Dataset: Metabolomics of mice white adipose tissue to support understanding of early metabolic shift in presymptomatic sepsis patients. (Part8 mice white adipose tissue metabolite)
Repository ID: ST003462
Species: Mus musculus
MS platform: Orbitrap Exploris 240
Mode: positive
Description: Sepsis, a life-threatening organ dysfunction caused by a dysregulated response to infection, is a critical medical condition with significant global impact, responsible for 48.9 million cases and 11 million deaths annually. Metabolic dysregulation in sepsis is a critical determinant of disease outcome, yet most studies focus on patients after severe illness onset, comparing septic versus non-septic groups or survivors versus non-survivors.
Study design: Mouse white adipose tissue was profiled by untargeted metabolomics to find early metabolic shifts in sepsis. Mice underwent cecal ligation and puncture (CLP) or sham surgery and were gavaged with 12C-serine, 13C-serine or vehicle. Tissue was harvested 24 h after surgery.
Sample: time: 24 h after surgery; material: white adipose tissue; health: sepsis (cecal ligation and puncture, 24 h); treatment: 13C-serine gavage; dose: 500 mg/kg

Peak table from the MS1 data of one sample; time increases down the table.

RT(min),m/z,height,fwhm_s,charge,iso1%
6.78,362.208,5.7e5,3,-,-
6.78,707.977,4.8e5,4,-,-
6.78,685.946,4.7e5,5,-,-
6.78,685.728,3.9e5,4,-,-
6.78,315.105,3.8e5,5,-,-
6.78,685.883,3.5e5,4,-,-
6.78,731.542,2.2e5,5,-,-
6.78,756.667,2.2e5,6,-,-
6.78,293.123,1.7e5,3,-,-
6.79,429.271,5.3e5,3,-,-
6.79,233.102,3.7e5,5,-,-
6.79,685.979,3.1e5,5,-,-
6.79,215.125,2.6e5,5,-,-
6.79,759.447,2.5e5,3,-,-
6.79,711.166,2.5e5,3,-,-
6.79,796.768,2.4e5,3,-,-
6.79,758.421,2.3e5,5,-,-
6.79,665.857,2.0e5,3,-,-
6.79,685.699,1.9e5,5,-,-
6.79,738.373,1.8e5,6,-,-
6.80,572.814,1.2e6,3,2,63
6.80,550.820,1.2e6,3,2,49
6.80,423.258,9.9e5,3,-,-
6.80,689.662,8.1e5,3,2,61
6.80,663.900,8.0e5,3,2,84
6.80,689.912,7.0e5,3,-,-
6.80,271.109,6.7e5,3,-,-
6.80,193.143,5.8e5,6,-,-
6.80,597.009,3.4e5,3,-,-
6.80,146.117,2.7e5,3,-,-
6.80,749.149,2.6e5,3,-,-
6.80,782.902,2.3e5,5,-,-
6.80,667.369,1.6e5,5,-,-
6.81,352.221,1.2e6,3,-,-
6.81,316.187,5.9e5,3,-,-
6.81,188.093,5.3e5,3,-,-
6.81,199.144,4.0e5,3,-,-
6.81,394.234,3.6e5,3,-,-
6.81,488.308,2.7e5,4,-,-
6.81,117.091,2.4e5,9,-,-
